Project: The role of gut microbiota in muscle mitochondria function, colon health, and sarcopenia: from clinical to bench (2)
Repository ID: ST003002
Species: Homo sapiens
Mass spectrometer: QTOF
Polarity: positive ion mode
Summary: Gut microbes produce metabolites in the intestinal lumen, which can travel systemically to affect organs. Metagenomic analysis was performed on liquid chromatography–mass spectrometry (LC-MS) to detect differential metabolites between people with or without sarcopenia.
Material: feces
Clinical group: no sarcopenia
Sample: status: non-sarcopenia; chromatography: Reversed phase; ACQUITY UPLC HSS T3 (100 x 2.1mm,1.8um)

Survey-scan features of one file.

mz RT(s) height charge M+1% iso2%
130.065 245 3.5e3 1 11 -
392.199 245 1.8e3 1 29 -
359.157 246 6.4e3 1 13 -
337.175 246 4.1e3 1 18 -
182.081 246 6.0e3 1 9 -
164.071 246 2.7e3 - - -
357.142 247 2.3e3 1 19 -
335.159 247 1.4e3 - - -
243.091 247 3.3e3 - - -
592.383 249 1.9e3 1 32 -
381.201 254 2.0e3 1 23 -
528.298 254 1.5e3 1 30 -
385.211 256 3.1e3 1 23 -
218.212 257 1.6e4 1 10 -
446.326 257 1.5e4 1 21 -
163.133 261 1.6e4 1 8 -
492.368 261 7.3e3 1 28 6
474.357 261 6.3e3 1 25 -
185.116 262 8.7e4 1 5 1
89.060 262 4.7e3 - - -
261.101 262 3.8e3 1 10 -
466.233 262 2.3e3 1 29 -
107.070 262 5.7e3 - - -
468.248 262 3.5e3 1 23 -
330.227 264 1.6e3 - - -
448.344 264 3.2e5 1 24 2
430.331 264 1.4e4 1 22 3
262.238 264 3.7e3 1 17 -
281.005 265 4.3e3 1 15 10
492.368 267 7.0e3 1 26 -
446.327 268 1.7e4 1 20 -
428.316 268 1.6e4 1 22 -
682.471 268 5.8e3 1 40 18
237.154 269 1.0e5 1 9 1
178.117 269 2.5e4 1 8 -
177.110 269 1.2e4 - - -
259.135 269 1.2e4 1 13 -
473.299 269 9.9e3 1 23 -
220.127 269 1.6e3 - - -
236.147 270 3.2e3 - - -
176.102 270 1.9e3 - - -
225.148 271 1.5e3 - - -
798.523 275 1.9e3 1 51 -
448.343 276 3.0e5 1 23 2
430.333 276 2.5e5 1 22 2
724.461 276 4.2e3 1 32 7
181.024 277 2.3e3 - - -
796.508 277 1.7e3 1 40 -
229.141 277 9.0e3 1 10 -
207.159 277 7.4e3 1 8 -
317.150 282 4.3e3 1 20 -
764.482 282 2.5e3 1 45 -
183.078 282 2.0e3 - - -
591.318 284 3.2e5 1 32 9
319.165 285 5.7e3 1 20 -
613.297 285 2.6e3 1 32 -
341.147 285 2.6e3 1 18 -
589.303 287 4.2e5 1 35 -
611.282 287 2.7e3 1 34 -
587.286 289 4.6e4 1 24 -
621.326 289 4.8e3 1 27 -
448.343 291 6.1e4 - - -
430.332 291 5.2e4 1 19 -
490.352 292 2.0e3 1 30 -
619.312 294 1.4e4 1 27 -
617.295 296 1.9e3 1 32 -
333.181 296 1.1e4 1 16 -
387.189 296 4.8e3 1 15 -
210.112 296 1.7e3 - - -
446.326 298 5.5e3 1 26 -
428.316 298 4.1e3 1 31 -
448.343 299 1.2e5 1 19 2
416.352 300 2.1e3 1 27 -
331.165 301 8.6e3 1 18 -
385.173 302 3.3e3 1 20 -
272.144 303 3.1e3 1 18 -
302.233 304 1.8e3 - - -
621.326 305 3.6e3 1 30 11
414.337 307 6.6e4 1 19 2
432.348 307 5.1e4 1 17 2
738.434 308 2.9e3 1 36 -
619.312 308 8.5e3 1 28 -
243.134 309 1.1e4 1 7 -
307.096 309 4.5e4 1 6 3
329.077 309 2.6e3 - - -
490.352 314 2.0e3 1 29 -
309.087 318 4.7e3 1 20 -
428.315 318 2.9e3 1 26 -
314.232 318 1.6e3 - - -
250.053 319 4.0e3 1 14 -
252.068 319 1.9e3 - - -
496.309 320 4.1e3 1 29 -
402.285 320 2.0e4 1 15 3
246.243 320 1.2e4 1 13 -
545.311 323 2.5e3 1 35 19
276.159 324 2.0e3 1 19 -
290.269 325 2.9e3 1 17 -
358.259 326 1.5e4 - - -
472.342 326 5.7e3 1 32 -
490.352 326 3.8e3 1 31 -
375.107 330 2.6e3 1 17 -
358.259 332 1.9e4 1 14 -
432.347 335 5.9e3 1 26 -
414.336 336 7.2e3 1 23 4
180.978 337 1.8e3 - - -
128.027 338 3.6e3 - - -
256.964 339 1.7e3 - - -
379.295 342 5.3e3 1 18 -
204.099 345 1.5e3 - - -
226.180 348 4.3e3 1 14 -
266.173 348 3.8e3 - - -
244.190 348 2.9e3 1 14 -
426.336 348 2.1e3 1 26 -
432.347 349 2.2e3 1 24 -
363.155 350 2.2e3 1 20 -
414.336 350 2.9e3 1 28 -
382.154 350 1.9e3 - - -
249.148 352 2.4e3 1 14 -
307.151 352 1.4e3 - - -
416.354 361 3.3e5 1 23 2
363.191 363 1.5e3 - - -
384.274 366 8.1e3 1 18 -
333.181 369 3.3e3 1 20 -
282.079 370 1.7e3 - - -
412.321 372 1.6e4 1 20 -
227.126 373 1.4e5 1 6 1
87.044 373 5.9e4 1 3 -
205.143 373 1.8e4 1 8 -
243.099 373 2.3e3 - - -
303.111 373 2.1e3 1 14 -
222.170 373 1.5e3 - - -
474.357 375 1.8e3 1 27 -
361.175 375 2.5e3 1 19 -
250.112 376 1.1e4 1 10 -
274.275 378 1.7e5 1 11 1
342.264 378 2.1e3 1 19 -
430.331 381 4.0e3 1 23 -
230.248 381 1.4e3 - - -
318.301 382 5.6e4 1 13 1
414.336 383 1.6e3 1 22 -
331.165 384 2.7e3 1 20 -
362.326 385 5.0e3 1 20 -
386.291 391 1.6e5 1 15 2
228.196 398 1.1e4 1 12 -
250.178 398 6.8e3 1 11 -
410.291 399 2.4e4 1 17 -
412.305 402 1.5e3 - - -
587.285 404 2.6e3 1 33 -
356.280 406 5.2e3 1 20 -
390.264 408 1.6e4 1 18 -
382.295 410 3.8e3 1 20 -
292.235 412 4.2e4 1 14 1
291.229 413 1.8e3 - - -
185.115 413 3.0e3 - - -
370.295 422 1.4e3 - - -
394.295 423 2.3e3 1 23 -
358.296 426 8.7e4 1 14 1
249.149 426 4.7e3 1 15 -
321.167 427 3.5e3 1 16 -
351.214 428 2.4e3 1 21 -
589.301 429 1.8e3 1 34 -
412.306 430 3.0e3 1 21 -
302.306 434 7.4e4 1 11 1
392.280 435 2.0e4 1 16 -
346.332 436 1.0e4 1 17 -
415.212 441 9.2e3 1 19 -
437.193 441 2.8e3 1 24 -
453.348 450 4.6e4 1 20 3
396.311 451 2.5e3 1 22 -
393.287 455 1.6e5 1 14 1
376.260 455 5.9e4 1 16 1
398.242 455 4.7e4 1 15 2
773.492 455 1.3e4 1 37 6
751.510 455 2.9e3 1 42 -
414.215 455 2.4e3 - - -
391.284 459 8.9e3 1 25 -
803.542 459 8.1e3 1 36 10
413.266 459 5.0e3 1 18 -
798.586 459 1.5e3 1 38 -
373.274 459 1.5e3 1 32 -
437.194 463 3.1e4 1 16 2
415.213 464 1.2e5 1 17 2
432.239 464 7.2e4 1 16 2
453.167 464 1.1e4 1 18 6
119.085 464 6.8e3 1 8 -
281.138 464 2.8e3 1 15 -
851.395 464 2.7e3 1 42 -
460.269 464 1.8e3 1 29 -
135.081 464 2.0e3 - - -
209.154 476 1.4e3 - - -
377.072 477 5.8e3 1 18 27
415.212 478 7.1e3 1 21 -
437.193 478 4.4e3 1 21 -
440.277 480 1.9e3 - - -
339.253 482 1.3e4 1 18 3
361.235 482 9.3e3 1 18 -
321.242 482 2.4e3 1 20 -
415.212 486 4.4e3 1 22 -
437.193 486 2.8e3 1 24 -
440.277 489 1.5e3 - - -
